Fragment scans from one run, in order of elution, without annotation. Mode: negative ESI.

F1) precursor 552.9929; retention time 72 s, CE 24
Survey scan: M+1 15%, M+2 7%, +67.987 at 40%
Top (70-100%):
141.0161
Mid (10-30%):
127.0003 223.0201
Low (0-10%):
59.0125 142.0195 209.0042 305.0240

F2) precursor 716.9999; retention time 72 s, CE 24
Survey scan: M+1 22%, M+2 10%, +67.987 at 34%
Top (70-100%):
141.0161
High (30-70%):
223.0202 305.0237
Mid (10-30%):
127.0003 291.0080
Low (0-10%):
59.0125 142.0195 209.0045 306.0290 373.0098 386.9459 387.0273 468.9461

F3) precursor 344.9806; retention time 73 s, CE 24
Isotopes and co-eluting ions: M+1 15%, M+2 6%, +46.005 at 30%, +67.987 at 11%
Top (70-100%):
112.9846 141.0161
High (30-70%):
127.0004
Mid (10-30%):
59.0125 260.8918
Low (0-10%):
78.9579 92.0754 122.9842 142.0193 204.9886 324.8854

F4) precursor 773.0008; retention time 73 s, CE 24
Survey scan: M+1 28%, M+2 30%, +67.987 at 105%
Top (70-100%):
116.9713 127.0003 141.0163
High (30-70%):
209.0043 276.9923 280.9799
Mid (10-30%):
54.0160 54.0809 59.0126 82.0230 92.0727 112.9843 198.9750 291.0076 305.0255 328.9850 362.9824 429.4088 709.4114 764.8025

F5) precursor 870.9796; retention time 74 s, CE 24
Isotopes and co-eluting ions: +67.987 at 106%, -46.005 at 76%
Top (70-100%):
141.0162
High (30-70%):
63.0306 69.0528 126.9999 209.0060 233.8564 270.2715 384.2463 423.5016 537.8175 766.1245

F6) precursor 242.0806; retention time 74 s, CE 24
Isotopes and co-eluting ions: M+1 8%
Top (70-100%):
59.0125 168.0425
High (30-70%):
78.9578
Low (0-10%):
173.1037

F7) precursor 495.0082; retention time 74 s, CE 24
Top (70-100%):
127.0004 141.0163
High (30-70%):
246.9812
Mid (10-30%):
59.0124 92.0766 112.9844 232.9665 248.9990 260.8933 314.9691 328.8812 328.9843
Low (0-10%):
58.0669 92.0716 116.9598 145.9834 209.0037 223.0207 276.9905 343.6871 368.1067 478.9214

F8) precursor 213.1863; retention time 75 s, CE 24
Top (70-100%):
213.1861
High (30-70%):
130.0865 131.0818
Mid (10-30%):
59.0124 78.9577 131.0452 145.0976 168.9193
Low (0-10%):
59.0096 88.0387 127.0001 145.0607 146.0458 169.9177 195.0706 200.9917

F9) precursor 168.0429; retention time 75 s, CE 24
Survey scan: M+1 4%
Top (70-100%):
78.9578
Low (0-10%):
168.0430

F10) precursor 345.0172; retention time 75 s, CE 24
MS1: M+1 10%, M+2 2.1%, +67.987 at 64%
Top (70-100%):
141.0161
Mid (10-30%):
59.0125 78.9577 112.9846 127.0005 260.8929
Low (0-10%):
96.9685 99.0050 122.9840 142.0196 204.9889

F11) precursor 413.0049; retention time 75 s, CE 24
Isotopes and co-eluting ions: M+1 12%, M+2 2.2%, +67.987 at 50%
Top (70-100%):
127.0003
High (30-70%):
141.0162 246.9817
Mid (10-30%):
59.0125 112.9845 122.9842 232.9666 260.8929
Low (0-10%):
89.0249 92.0734 119.9566 160.0382 168.8258 196.1608 204.9883 209.0056 246.8946 310.8710 374.6833 398.1512

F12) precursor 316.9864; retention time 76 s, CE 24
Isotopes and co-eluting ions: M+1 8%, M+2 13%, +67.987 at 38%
Top (70-100%):
59.0126 127.0003
High (30-70%):
112.9845 141.0160 235.9744
Mid (10-30%):
92.0734 232.9655 234.9758
Low (0-10%):
51.9688 96.9686 128.0042 191.9833 204.0805 216.9280

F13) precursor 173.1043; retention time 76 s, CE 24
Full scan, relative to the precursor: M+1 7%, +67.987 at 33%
Top (70-100%):
131.0816
Mid (10-30%):
89.0230 171.1024 171.1383 173.1040
Low (0-10%):
59.0126 61.9870 96.9683 104.0341 127.1114 132.0852 156.0772 171.0188

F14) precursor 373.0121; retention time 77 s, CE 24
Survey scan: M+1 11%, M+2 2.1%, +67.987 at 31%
Top (70-100%):
127.0004
High (30-70%):
141.0161
Mid (10-30%):
59.0124
Low (0-10%):
290.9237

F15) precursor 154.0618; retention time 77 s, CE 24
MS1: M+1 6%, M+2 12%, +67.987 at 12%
Top (70-100%):
96.9685
High (30-70%):
78.9577 154.0618
Mid (10-30%):
59.0124 93.0446 136.9169 137.0348
Low (0-10%):
57.0333 67.0289 72.0077 81.0443 84.9894 92.0757 95.0600 110.0710 136.0505

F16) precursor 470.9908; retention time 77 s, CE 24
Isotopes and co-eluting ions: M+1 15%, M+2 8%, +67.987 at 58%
Top (70-100%):
141.0161
High (30-70%):
92.0758 127.0002
Mid (10-30%):
81.9726 92.0712 407.8638 457.1995

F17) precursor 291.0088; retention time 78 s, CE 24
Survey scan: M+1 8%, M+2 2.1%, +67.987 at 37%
Top (70-100%):
127.0003
High (30-70%):
141.0162
Mid (10-30%):
59.0125
Low (0-10%):
96.9685

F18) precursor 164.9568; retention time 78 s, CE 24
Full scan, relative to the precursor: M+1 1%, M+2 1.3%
Top (70-100%):
96.9684
Mid (10-30%):
78.9578

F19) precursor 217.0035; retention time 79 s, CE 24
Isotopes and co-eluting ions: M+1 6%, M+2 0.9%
Top (70-100%):
59.0125 96.9685
High (30-70%):
174.9922 217.0030
Mid (10-30%):
78.9578 198.9171

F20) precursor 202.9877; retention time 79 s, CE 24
Top (70-100%):
121.0285
High (30-70%):
59.0125
Mid (10-30%):
116.0496 174.9921
Low (0-10%):
72.0078 74.0234 78.9577 122.0320 123.0441 135.0441 159.0921 160.9766 202.9870

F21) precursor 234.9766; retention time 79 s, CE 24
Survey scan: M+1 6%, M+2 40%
Top (70-100%):
59.0125
Low (0-10%):
96.9684 191.9831

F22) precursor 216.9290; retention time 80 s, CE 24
Top (70-100%):
59.0126 96.9684
High (30-70%):
135.0443 174.9919
Mid (10-30%):
78.9577 198.9181
Low (0-10%):
138.0190 215.0102 215.1289

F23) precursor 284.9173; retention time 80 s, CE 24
Top (70-100%):
283.2651
High (30-70%):
200.9547
Mid (10-30%):
78.9577 96.9683 121.0287 202.9871 203.0827
Low (0-10%):
59.0125 186.9384 217.0032 225.0636 283.2327

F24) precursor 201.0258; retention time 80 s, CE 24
Top (70-100%):
59.0125
High (30-70%):
78.9578
Mid (10-30%):
159.8928 199.1342 199.1699 201.0256
Low (0-10%):
104.0109 116.9277 121.0280 156.8943 157.0352 158.8918

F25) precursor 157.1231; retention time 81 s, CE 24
Top (70-100%):
59.0125
High (30-70%):
157.1227
Mid (10-30%):
96.9684 115.9198
Low (0-10%):
89.0231 100.9325 113.0959 113.9251 116.9274

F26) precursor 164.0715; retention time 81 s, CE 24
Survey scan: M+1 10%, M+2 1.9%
Top (70-100%):
96.9684
High (30-70%):
147.0444 164.0710
Mid (10-30%):
72.0078 78.9577
Low (0-10%):
148.0477

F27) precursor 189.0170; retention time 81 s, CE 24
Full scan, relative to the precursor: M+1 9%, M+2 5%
Top (70-100%):
121.0285
Low (0-10%):
122.0317 159.0145 160.9767 187.0069

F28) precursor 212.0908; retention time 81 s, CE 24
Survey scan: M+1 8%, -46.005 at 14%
Top (70-100%):
130.0864
Low (0-10%):
59.0124 78.9577 126.0375 131.0816 131.0902 168.9202

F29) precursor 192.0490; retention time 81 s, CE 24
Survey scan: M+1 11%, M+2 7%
Top (70-100%):
74.0057
Low (0-10%):
59.0124 71.9899 122.0320 159.8943 160.8921

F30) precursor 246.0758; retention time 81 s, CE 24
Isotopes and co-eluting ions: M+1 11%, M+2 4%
Top (70-100%):
164.0711
High (30-70%):
96.9685
Mid (10-30%):
164.9563 165.0747
Low (0-10%):
59.0125 132.0632 147.0447 178.9726

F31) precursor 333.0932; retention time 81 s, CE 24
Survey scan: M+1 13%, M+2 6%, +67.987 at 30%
Top (70-100%):
192.0484
High (30-70%):
74.0057
Mid (10-30%):
59.0123 61.9776 99.0363 127.0003 145.0211 193.0513 202.7819

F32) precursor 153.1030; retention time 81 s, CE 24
Top (70-100%):
95.0601
High (30-70%):
57.0333 59.0125 65.9971 67.0288 78.9575 93.0445 96.9684 107.0489 137.0349 151.0393 153.1028
Mid (10-30%):
66.0336 68.0128 80.0494 81.0447 82.0290 93.0081 95.0236 96.0558 133.0766 136.9171

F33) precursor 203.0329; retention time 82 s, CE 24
Top (70-100%):
121.0285
High (30-70%):
59.0125
Mid (10-30%):
116.0494 160.9763 174.9920
Low (0-10%):
72.0078 122.0317 135.0445 159.0921 201.0257

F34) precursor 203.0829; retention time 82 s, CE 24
Top (70-100%):
121.0285
High (30-70%):
59.0125 174.9920
Mid (10-30%):
116.0497 160.9760 203.0826
Low (0-10%):
72.0076 122.0318 135.0443 159.0923 201.0255

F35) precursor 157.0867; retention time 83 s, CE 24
Top (70-100%):
59.0125
Mid (10-30%):
115.9197 157.0864
Low (0-10%):
89.0231 96.9685 100.9324 113.0959 113.9254

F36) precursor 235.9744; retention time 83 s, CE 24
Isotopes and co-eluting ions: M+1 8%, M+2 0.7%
Top (70-100%):
59.0125
Low (0-10%):
191.9838

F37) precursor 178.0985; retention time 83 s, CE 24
Top (70-100%):
96.9684
Mid (10-30%):
59.0126 78.9578 178.0985
Low (0-10%):
120.0561

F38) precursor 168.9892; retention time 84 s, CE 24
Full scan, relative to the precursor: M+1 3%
Top (70-100%):
78.9578
High (30-70%):
168.9889

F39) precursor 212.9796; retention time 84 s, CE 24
Top (70-100%):
168.9890
High (30-70%):
78.9577 126.0372 130.0865
Mid (10-30%):
59.0125 118.0604 131.0821 168.9202 169.9186 211.1713

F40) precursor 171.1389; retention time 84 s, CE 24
Top (70-100%):
171.1385
High (30-70%):
89.0231 127.1118 168.9887
Mid (10-30%):
58.0285 78.9577 125.0960
Low (0-10%):
57.9915 74.9783 127.0760 130.0860 131.0813

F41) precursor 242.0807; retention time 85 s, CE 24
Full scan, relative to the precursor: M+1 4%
Top (70-100%):
59.0125
High (30-70%):
78.9578 168.0426
Low (0-10%):
59.0395 60.0851 194.1415

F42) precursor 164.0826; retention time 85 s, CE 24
Top (70-100%):
96.9684
Mid (10-30%):
78.9577 147.0446
Low (0-10%):
117.9275 138.0551

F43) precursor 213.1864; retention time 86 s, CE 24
Top (70-100%):
213.1858
Mid (10-30%):
59.0125 78.9577 168.9200 168.9889 169.9177 180.8589
Low (0-10%):
65.9556 126.0375 130.0867 131.0820

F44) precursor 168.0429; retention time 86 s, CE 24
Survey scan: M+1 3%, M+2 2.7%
Top (70-100%):
78.9578
Low (0-10%):
109.0396 125.0712 125.0963 168.0426

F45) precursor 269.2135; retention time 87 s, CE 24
Top (70-100%):
269.2132
High (30-70%):
59.0124 186.9388 200.9534
Mid (10-30%):
60.9038 78.9578 170.9215

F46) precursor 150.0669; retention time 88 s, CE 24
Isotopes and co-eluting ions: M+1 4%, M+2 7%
Top (70-100%):
65.0131 65.9972
High (30-70%):
92.0240 109.0397 118.8986
Mid (10-30%):
66.0335 67.0287 80.0494 91.0285 105.0695 108.0192 133.0762 136.0157 150.0661

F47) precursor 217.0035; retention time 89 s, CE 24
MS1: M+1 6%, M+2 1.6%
Top (70-100%):
59.0125
High (30-70%):
174.9921 217.0029
Mid (10-30%):
96.9685
Low (0-10%):
78.9577 198.9179

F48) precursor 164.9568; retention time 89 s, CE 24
Top (70-100%):
96.9684
Mid (10-30%):
78.9578
Low (0-10%):
83.0236 138.0553 162.8930

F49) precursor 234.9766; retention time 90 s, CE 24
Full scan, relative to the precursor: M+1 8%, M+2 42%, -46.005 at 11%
Top (70-100%):
59.0125
Low (0-10%):
191.9838 207.9519

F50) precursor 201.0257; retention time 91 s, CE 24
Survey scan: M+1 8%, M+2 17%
Top (70-100%):
59.0125
Mid (10-30%):
78.9578 157.0348 199.1705 201.0252
Low (0-10%):
155.9023 199.1334

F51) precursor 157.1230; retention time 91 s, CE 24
Top (70-100%):
59.0125 157.1228
Mid (10-30%):
96.9686 113.9251 115.9197
Low (0-10%):
57.0331 78.9578 89.0229 98.0517 99.9248 100.9323 113.0963 116.9274 130.0405 139.0752

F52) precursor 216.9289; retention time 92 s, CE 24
Top (70-100%):
59.0125
High (30-70%):
174.9922
Mid (10-30%):
96.9684
Low (0-10%):
78.9578

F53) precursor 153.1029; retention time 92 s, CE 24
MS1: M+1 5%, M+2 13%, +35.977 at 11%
Top (70-100%):
95.0602
High (30-70%):
59.0125 65.9970 67.0285 78.9577 81.0443 96.9684 118.8985 120.8958 153.1027
Mid (10-30%):
57.9818 69.8819 81.0331 112.0506

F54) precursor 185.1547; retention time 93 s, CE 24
Top (70-100%):
185.1542
Mid (10-30%):
59.0125 141.0910 159.0145

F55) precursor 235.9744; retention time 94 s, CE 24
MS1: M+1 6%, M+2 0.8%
Top (70-100%):
59.0125
Low (0-10%):
191.9836

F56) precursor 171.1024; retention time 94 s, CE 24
Top (70-100%):
171.1021
High (30-70%):
127.1122
Mid (10-30%):
59.0124 78.9578 89.0230 127.0756
Low (0-10%):
96.9139 144.0557 153.0915

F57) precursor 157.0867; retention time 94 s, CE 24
Top (70-100%):
59.0126
High (30-70%):
115.9195 157.0864
Mid (10-30%):
96.9684 100.9324 113.0963
Low (0-10%):
62.0066 78.9578 99.9245 111.0801 113.9255 130.0399

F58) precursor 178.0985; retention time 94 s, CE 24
Top (70-100%):
96.9684
High (30-70%):
59.0126
Mid (10-30%):
78.9578 178.0985
Low (0-10%):
89.9247 90.9324 91.9198 92.9278 120.0559 158.9245

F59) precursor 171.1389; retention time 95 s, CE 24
Top (70-100%):
171.1383
High (30-70%):
127.1118
Mid (10-30%):
59.0125 78.9578 89.0231 127.0752 153.0915 157.9359 169.0863
Low (0-10%):
55.9527

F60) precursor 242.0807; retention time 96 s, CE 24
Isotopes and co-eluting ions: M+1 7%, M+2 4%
Top (70-100%):
59.0126 168.0424
High (30-70%):
78.9577
Mid (10-30%):
70.9352 91.0604 92.1067 152.1798 228.1721
Low (0-10%):
54.8987

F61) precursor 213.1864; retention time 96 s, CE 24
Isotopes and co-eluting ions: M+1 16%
Top (70-100%):
213.1859
Mid (10-30%):
59.0123 78.9578 168.9198 169.9182 180.8590
Low (0-10%):
63.8964 84.0327 126.1044 179.8593

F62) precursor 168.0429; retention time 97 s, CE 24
Top (70-100%):
78.9578
Low (0-10%):
67.0288 109.0397 125.0960 168.0430

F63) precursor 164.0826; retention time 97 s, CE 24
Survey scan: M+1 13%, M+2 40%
Top (70-100%):
96.9685
Mid (10-30%):
78.9578 164.0823
Low (0-10%):
59.0124 83.0237 85.1203 90.9224 105.0446 106.0400 118.9236 119.9622 121.0281 121.0504 124.0668 138.0549 142.9239 151.9516 162.0187

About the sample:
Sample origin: Homo sapiens
MS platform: Thermo Q Exactive Orbitrap
This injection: strain: THP1; genotype: IFITM3 overexpression; material: cultured cells; chromatography: Reversed phase; ACQUITY UPLC HSS T3 (150 x 2.1mm,1.8um); group: THP1 Oe-IFITM3
Title: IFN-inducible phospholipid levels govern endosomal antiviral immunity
